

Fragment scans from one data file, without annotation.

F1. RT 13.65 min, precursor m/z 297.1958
111.095  20.3
123.103  25.0
144.081  100.0
145.086  22.8
148.070  16.7
152.106  30.1
154.123  31.4
157.084  45.1
159.095  35.2
162.045  22.4
167.071  58.5
171.100  21.5
184.122  26.7
194.093  22.6
195.099  14.9
196.108  32.7
198.121  17.7
205.081  19.5
206.091  18.3
208.041  25.2
210.128  34.6
211.139  22.4
220.112  14.7
222.119  36.9
226.116  27.5
234.127  29.9
248.119  20.7
249.112  16.9
250.142  23.4
263.110  16.4
265.150  32.0
268.161  14.4
279.183  27.9
280.196  33.0
289.101  20.7
297.197  53.2

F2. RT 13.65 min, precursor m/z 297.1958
117.064  13.1
136.109  37.4
144.083  74.6
154.064  18.1
154.120  10.2
158.095  70.0
167.075  17.1
180.078  12.7
181.089  8.4
182.092  35.5
186.084  10.2
190.116  16.0
197.106  31.4
207.095  28.6
209.100  8.2
210.126  13.4
212.149  14.1
219.104  40.4
221.094  28.0
222.128  15.0
223.125  33.7
223.177  8.1
226.079  16.0
236.138  18.1
237.103  11.6
237.136  9.0
238.140  27.8
239.099  13.5
243.130  22.9
250.150  94.8
253.120  7.9
268.165  10.6
279.181  18.0
280.193  8.4
282.161  35.4
297.196  100.0

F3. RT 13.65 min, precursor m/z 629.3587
629.359  100.0

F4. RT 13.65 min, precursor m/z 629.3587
110.095  15.0
122.098  15.5
123.104  12.5
124.069  7.9
124.109  28.9
135.106  9.4
136.111  58.1
144.077  22.2
156.075  7.0
158.098  10.4
166.084  9.3
181.086  9.1
194.095  11.1
206.111  7.2
210.122  8.2
221.105  17.4
231.094  6.6
236.125  9.6
248.136  11.8
268.174  18.2
282.789  6.7
291.098  9.5
295.178  10.1
297.195  100.0
309.198  7.9
385.153  6.6
388.188  8.5
391.142  7.0
403.210  7.2
447.259  7.8
478.257  31.0
479.247  16.6
508.271  8.1
524.177  9.9
613.352  27.2
614.370  15.9

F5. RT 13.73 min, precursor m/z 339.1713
339.170  100.0

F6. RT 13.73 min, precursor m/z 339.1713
106.064  25.1
107.074  10.2
134.098  7.4
144.077  20.4
154.063  6.9
158.088  6.9
160.079  6.7
181.076  8.3
182.060  13.6
184.078  8.6
185.070  7.3
196.135  7.9
197.074  17.0
206.061  9.4
209.085  9.2
210.078  8.3
222.076  9.1
223.104  13.6
225.128  8.9
233.110  12.1
234.089  16.1
235.054  10.0
235.093  9.1
236.103  17.6
249.093  8.0
250.121  6.8
251.115  13.7
261.130  6.9
264.135  9.6
275.099  8.3
307.142  45.2
308.153  12.9
311.136  13.4
321.158  12.5
322.194  8.7
339.172  100.0

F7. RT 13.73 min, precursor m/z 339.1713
128.053  24.1
132.041  25.2
132.076  21.6
140.105  22.4
144.083  36.7
148.067  22.9
156.079  57.7
177.105  27.6
180.078  63.5
182.056  21.4
185.066  21.8
194.117  27.4
209.075  19.8
217.093  22.7
219.084  28.0
220.091  24.3
222.119  45.8
225.107  22.0
234.091  70.7
234.120  30.5
250.105  24.2
251.117  49.0
256.093  36.6
262.132  44.4
263.142  30.2
264.121  42.0
265.138  56.9
266.123  32.7
279.156  36.8
279.186  26.4
281.161  31.3
294.160  21.0
307.140  100.0
323.185  50.7
327.205  33.7
339.168  88.2

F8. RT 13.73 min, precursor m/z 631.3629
629.359  21.5
631.363  100.0

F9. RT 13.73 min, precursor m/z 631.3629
125.850  25.8
136.112  100.0
138.132  39.3
146.103  43.0
151.100  34.4
170.088  39.9
180.073  26.0
194.118  52.3
201.113  25.8
206.115  52.1
208.118  53.8
210.127  62.7
217.088  44.1
223.131  43.8
277.167  81.3
293.094  27.7
293.197  55.8
295.174  52.8
297.212  47.9
313.155  26.7
323.178  41.8
338.145  27.9
350.176  34.8
364.153  25.9
386.172  47.9
395.323  30.8
432.225  42.0
457.303  69.8
478.260  38.1
488.229  25.5
492.262  45.5
600.348  45.6
601.280  27.4
613.352  46.0
614.376  40.2
615.373  28.6

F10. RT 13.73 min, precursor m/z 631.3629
106.066  20.2
107.065  15.9
109.076  23.9
123.101  53.2
125.112  28.9
134.096  23.2
172.107  38.5
182.096  24.8
183.114  17.1
198.088  16.5
200.095  26.9
220.099  23.3
221.106  45.3
222.112  43.5
237.141  23.3
238.110  34.8
249.136  17.0
253.166  23.8
295.174  26.0
297.186  60.8
338.153  15.7
356.140  33.9
370.149  28.8
384.251  20.9
434.262  16.4
444.224  27.0
447.187  17.9
458.194  17.5
478.245  100.0
484.235  22.0
491.254  45.3
506.259  17.5
509.247  24.9
601.035  19.3
613.347  19.2
614.708  19.5

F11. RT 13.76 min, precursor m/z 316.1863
307.179  3.7
308.182  11.4
309.194  27.7
310.194  9.0
311.178  94.3
312.182  19.1
313.188  16.8
314.191  3.7
316.186  100.0

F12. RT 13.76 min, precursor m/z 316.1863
103.052  32.0
105.068  16.9
107.076  20.9
118.063  21.0
123.117  17.0
136.112  30.3
144.078  14.1
156.101  100.0
167.071  17.4
171.092  12.7
182.092  24.9
183.111  53.2
193.090  13.9
195.102  16.6
206.097  11.7
209.123  14.8
215.078  21.6
223.102  17.8
225.096  13.8
235.125  16.4
248.120  15.1
253.164  12.8
255.136  23.3
258.148  19.6
259.131  48.4
260.139  17.7
264.131  11.5
278.177  16.0
279.182  34.9
295.158  12.1
296.127  19.2
297.164  12.6
303.189  17.6
307.181  39.8
309.156  16.8
314.138  19.9

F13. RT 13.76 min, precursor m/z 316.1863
102.125  20.4
110.100  89.2
117.057  21.9
122.097  93.3
136.111  21.4
137.102  31.1
143.058  47.4
144.081  60.6
156.075  62.0
168.074  32.2
174.090  22.0
196.108  36.9
199.093  93.2
224.139  29.8
234.134  30.7
235.111  100.0
244.115  22.7
248.120  22.8
253.134  35.4
261.113  22.6
263.161  31.2
268.155  86.7
271.107  23.2
272.136  47.9
274.140  39.3
278.171  25.0
279.112  54.4
285.142  35.5
289.116  21.5
291.165  37.2
294.140  37.4
297.095  22.7
307.184  62.3
307.690  62.2
307.739  41.0
311.137  21.6

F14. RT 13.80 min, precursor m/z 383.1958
381.187  5.7
383.196  100.0

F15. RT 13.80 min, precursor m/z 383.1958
119.084  20.5
124.107  14.6
131.065  16.1
136.111  24.0
144.080  21.7
152.053  20.5
161.078  21.7
168.098  16.4
171.085  22.3
194.092  21.8
195.097  15.9
198.068  22.6
205.092  22.6
206.092  48.5
208.108  42.2
212.075  16.3
221.106  18.0
224.125  36.2
231.107  26.6
232.108  28.1
234.119  100.0
236.108  73.0
239.092  31.5
247.094  26.5
251.122  35.2
257.101  19.4
261.107  14.6
262.117  34.9
263.126  70.4
264.158  17.9
288.137  20.8
297.163  29.8
305.153  17.6
323.176  23.4
337.185  37.9
365.191  26.7

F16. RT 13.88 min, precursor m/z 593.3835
593.384  100.0

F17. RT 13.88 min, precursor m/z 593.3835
111.093  13.8
123.101  48.7
124.109  33.4
126.130  22.7
138.123  16.5
145.085  10.4
156.130  15.8
186.093  17.1
200.067  33.8
209.103  16.4
230.915  14.1
233.119  12.9
237.116  16.5
252.137  9.8
253.184  8.6
267.155  23.1
271.124  13.6
283.138  9.3
285.163  11.3
291.179  21.0
307.184  9.9
309.196  46.2
324.128  20.5
327.135  14.8
371.214  13.8
371.251  7.6
382.219  7.4
444.280  16.7
445.299  8.2
452.261  8.4
471.250  8.2
534.271  17.4
563.367  8.8
575.379  21.1
576.367  8.5
593.387  100.0

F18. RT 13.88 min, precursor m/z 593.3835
122.087  21.9
138.129  63.4
152.144  49.9
156.083  70.3
159.066  30.7
159.103  27.5
169.084  62.8
176.115  22.6
178.153  35.0
184.105  27.4
185.102  86.4
185.997  39.0
224.100  36.5
224.143  23.3
235.121  40.4
238.121  28.3
251.149  28.0
263.101  48.7
266.159  32.6
295.194  25.8
296.177  64.4
297.161  21.9
297.201  29.4
301.201  24.3
322.195  26.1
364.158  23.7
370.217  56.6
383.211  24.1
435.287  34.3
451.309  23.8
464.171  98.8
518.294  21.8
546.345  55.8
575.364  100.0
577.372  49.8
593.379  37.7

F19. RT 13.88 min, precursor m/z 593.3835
110.095  23.6
112.117  25.5
124.109  47.5
125.122  17.7
130.065  80.7
137.116  52.1
158.097  62.5
158.128  14.2
185.072  16.8
190.059  61.9
196.098  32.4
203.063  15.1
210.087  34.0
225.116  16.7
226.120  18.5
235.127  27.1
236.143  27.5
238.138  28.3
245.152  15.1
270.146  17.2
284.159  28.4
292.171  36.4
293.194  21.0
297.212  17.7
316.161  20.3
321.128  34.7
324.144  52.7
341.216  41.3
434.210  17.8
450.311  23.0
451.300  49.7
477.259  21.0
575.371  100.0
575.696  13.8
576.393  15.9
576.555  15.1

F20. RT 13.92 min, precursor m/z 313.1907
309.195  100.0
310.197  25.8
311.189  31.4
313.190  40.2

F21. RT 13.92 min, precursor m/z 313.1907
106.065  18.6
107.075  28.4
122.096  30.7
133.080  70.8
143.072  24.5
144.080  59.5
146.055  21.2
155.068  30.7
156.060  29.8
158.096  30.3
164.070  36.4
165.078  17.8
173.071  18.1
192.073  21.9
208.106  45.2
210.087  37.6
222.120  30.6
236.127  49.3
248.134  34.9
250.160  20.6
251.150  34.3
267.148  100.0
268.137  26.0
269.094  21.9
274.135  24.1
278.173  22.5
279.124  17.6
281.137  19.0
287.136  29.0
294.178  18.1
295.178  73.8
296.185  93.0
297.197  61.5
307.172  38.3
308.220  16.6
313.192  24.3

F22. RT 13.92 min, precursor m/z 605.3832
605.384  100.0

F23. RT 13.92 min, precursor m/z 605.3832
110.090  22.4
124.108  48.6
134.096  14.3
148.054  38.0
156.147  24.3
166.122  68.4
168.134  22.8
179.075  26.0
196.095  15.4
209.109  45.4
211.091  20.9
223.118  26.2
223.157  14.7
237.139  71.1
238.141  34.1
240.127  14.6
246.145  61.0
251.114  100.0
254.144  38.9
264.146  17.1
282.140  35.0
283.123  16.8
294.196  45.8
325.196  33.8
353.220  15.4
380.171  22.7
403.172  17.3
406.193  16.3
407.214  51.5
426.944  44.1
463.550  17.1
490.278  31.9
521.476  15.4
534.287  23.0
548.692  15.4
576.334  21.9

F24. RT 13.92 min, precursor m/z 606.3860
124.110  13.3
151.124  13.3
158.100  19.5
171.069  12.7
172.071  19.3
184.068  41.3
185.101  18.0
199.136  18.6
209.100  36.6
229.111  19.7
238.140  50.6
239.131  53.0
280.188  9.6
280.219  7.8
281.756  8.8
282.090  16.0
297.192  15.0
307.179  56.8
307.213  38.1
340.205  9.4
367.186  11.1
383.183  12.0
396.211  24.1
439.251  29.6
439.322  9.4
485.218  9.4
491.303  42.3
518.306  8.8
521.818  8.6
560.333  30.5
566.280  12.6
575.356  51.4
581.064  24.0
581.667  9.0
606.389  100.0

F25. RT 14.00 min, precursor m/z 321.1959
309.196  25.8
310.198  6.7
311.195  6.1
312.198  1.7
313.191  4.7
314.191  1.3
316.186  3.1
317.190  1.4
318.193  0.8
319.185  1.5
321.196  100.0

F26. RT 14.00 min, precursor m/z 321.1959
110.096  2.2
156.083  1.7
157.084  1.6
168.079  1.9
169.075  1.4
170.057  1.5
170.093  3.2
181.073  1.6
194.096  1.7
202.071  1.8
209.101  2.3
210.115  6.0
211.120  7.1
221.073  1.5
221.118  2.2
223.124  9.2
224.130  3.1
230.785  1.5
237.136  18.6
238.145  71.2
239.152  27.0
240.150  6.2
321.196  100.0

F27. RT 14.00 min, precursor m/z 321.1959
108.080  15.7
118.065  8.4
132.078  7.2
144.080  3.9
154.079  4.1
156.082  12.1
157.075  2.9
158.094  7.6
182.092  6.2
183.086  6.0
184.112  8.1
193.079  3.7
199.086  10.0
200.080  7.2
209.104  7.7
210.127  4.2
214.127  2.9
218.122  5.3
219.100  6.1
221.111  13.5
222.116  8.4
223.141  7.8
224.117  3.1
237.138  16.0
238.145  61.4
239.151  28.6
240.158  6.3
242.159  3.6
249.100  11.9
251.146  4.1
267.181  15.7
285.153  5.6
288.136  2.9
289.148  3.1
294.165  6.3
321.194  100.0

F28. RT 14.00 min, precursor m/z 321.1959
102.039  12.0
108.079  25.3
110.097  20.7
121.083  14.2
122.093  14.9
132.078  13.2
143.071  11.0
144.081  37.5
156.083  18.7
167.064  28.0
171.061  10.7
172.109  17.5
184.110  20.6
186.085  11.2
188.068  14.8
191.060  12.1
191.089  11.5
199.093  8.6
217.094  14.7
222.114  9.0
223.124  24.3
225.139  24.8
229.093  8.8
234.115  18.0
236.110  12.7
237.136  61.4
238.144  31.3
239.147  18.4
247.120  15.6
259.130  14.1
262.157  10.6
286.157  10.3
309.130  12.9
313.155  14.0
316.201  9.4
321.194  100.0

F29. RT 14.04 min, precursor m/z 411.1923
411.192  100.0

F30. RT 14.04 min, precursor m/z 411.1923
110.099  10.0
144.080  13.5
181.090  7.8
194.078  26.2
208.074  17.1
214.092  11.2
220.101  7.6
222.120  10.9
223.113  8.1
238.125  7.7
248.122  20.8
249.101  11.1
253.112  8.4
254.146  9.5
260.098  9.9
267.113  9.1
268.091  11.4
277.132  10.6
278.120  7.8
279.107  7.6
280.126  9.1
281.130  54.4
292.133  12.6
294.147  10.0
297.121  20.3
298.135  11.5
299.138  35.3
307.152  13.4
309.161  17.7
320.185  9.5
322.155  12.2
335.149  11.2
353.192  16.1
378.213  8.5
395.193  100.0
396.203  40.9

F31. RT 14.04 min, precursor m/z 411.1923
103.057  22.4
105.067  45.5
110.096  57.5
111.061  28.8
119.034  21.6
120.081  57.7
122.094  33.2
138.088  26.5
146.060  24.6
155.075  36.1
157.073  24.0
160.074  34.0
162.090  47.6
192.083  41.7
197.068  28.8
202.081  36.8
204.097  51.8
220.119  24.4
224.108  24.9
255.112  21.9
265.030  26.0
279.118  27.8
281.131  100.0
286.104  24.9
293.132  27.5
296.166  23.7
298.134  31.1
299.136  72.0
303.149  38.5
304.131  22.7
321.160  50.2
323.173  62.4
335.172  80.3
353.181  36.0
363.169  90.0
395.192  68.2

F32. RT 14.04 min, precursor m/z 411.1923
122.094  7.2
144.076  9.5
150.122  13.6
167.058  22.9
181.105  11.6
196.073  24.4
206.095  9.1
218.082  11.6
219.099  7.5
221.097  34.6
222.069  7.2
235.132  13.3
238.087  12.5
248.096  16.7
262.080  11.7
265.078  12.0
267.116  7.7
268.118  17.4
271.108  46.7
282.146  24.5
291.145  16.3
292.139  18.9
293.123  7.2
296.142  7.3
300.143  23.9
305.094  19.0
307.125  13.2
320.105  12.9
323.169  100.0
324.178  16.8
351.171  12.5
354.156  7.1
364.191  13.0
379.158  44.9
382.167  7.8
393.178  13.3

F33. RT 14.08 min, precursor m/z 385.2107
385.211  100.0

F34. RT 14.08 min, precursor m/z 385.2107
105.067  79.0
108.090  25.3
133.060  22.5
138.053  39.9
139.093  29.9
144.080  23.8
160.069  46.9
182.091  83.1
186.090  42.9
192.084  34.6
194.083  29.1
199.085  19.5
203.073  20.1
208.077  13.6
209.115  36.0
215.085  25.4
218.099  52.3
219.100  77.1
221.118  100.0
231.106  26.4
235.127  37.8
236.136  32.3
237.139  21.7
244.090  44.5
246.126  68.3
250.103  18.3
251.162  25.4
252.116  14.3
262.124  31.1
264.129  33.0
265.136  49.4
274.157  19.1
283.089  46.1
306.137  21.9
309.145  43.0
309.188  21.0

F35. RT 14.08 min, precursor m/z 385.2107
105.069  24.1
117.057  51.0
124.111  32.0
131.082  18.4
132.076  20.0
138.087  83.1
141.083  17.2
144.081  97.6
145.073  40.8
149.024  21.4
149.058  16.0
158.091  47.6
160.069  61.5
162.057  93.5
169.074  67.8
173.082  18.0
176.069  39.4
180.102  41.0
183.105  100.0
195.106  78.5
198.092  39.1
209.202  18.8
232.105  19.0
237.102  16.5
239.076  25.7
241.062  42.5
256.105  79.2
267.953  20.5
270.107  21.0
278.159  25.7
297.137  31.6
319.668  52.0
337.184  30.0
348.688  77.1
349.182  21.0
367.193  31.3

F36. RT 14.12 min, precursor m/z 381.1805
381.180  100.0

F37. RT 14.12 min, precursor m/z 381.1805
120.079  3.3
122.094  16.6
123.097  3.7
134.094  6.9
136.110  3.8
144.080  2.4
146.095  5.4
158.094  3.6
160.074  2.9
188.068  2.2
202.081  3.0
204.089  2.5
227.081  3.2
238.084  3.9
240.098  2.7
252.100  2.3
266.115  2.7
275.116  6.3
276.129  3.9
277.136  7.8
278.128  2.4
281.127  8.9
303.147  5.8
305.164  7.8
307.148  2.5
309.157  24.2
310.161  7.2
335.173  14.9
336.178  4.6
337.189  14.9
338.190  3.4
349.153  2.5
363.168  100.0
364.171  28.2
365.177  9.0
381.180  36.4

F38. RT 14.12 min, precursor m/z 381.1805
122.094  23.1
134.091  21.9
144.080  42.3
158.088  23.7
168.100  18.1
181.087  41.7
182.106  21.3
193.102  19.6
194.098  37.0
195.097  25.8
205.088  36.6
208.075  36.8
208.109  85.4
209.111  57.0
218.091  27.8
219.101  37.7
220.104  24.0
226.077  25.8
232.117  24.5
233.112  24.7
234.125  45.8
235.133  32.0
236.107  100.0
240.100  25.4
242.082  30.7
246.119  38.5
247.098  18.8
249.133  17.9
253.105  23.0
263.130  95.8
276.133  24.5
294.145  21.9
337.185  19.4
363.164  58.4
365.177  26.2
381.181  39.1

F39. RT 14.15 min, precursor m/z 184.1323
184.132  100.0

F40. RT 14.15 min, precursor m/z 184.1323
111.059  18.8
123.083  22.6
124.115  32.3
129.066  54.9
132.074  55.6
140.045  90.4
140.086  12.9
159.095  16.7
159.881  10.5
166.121  100.0
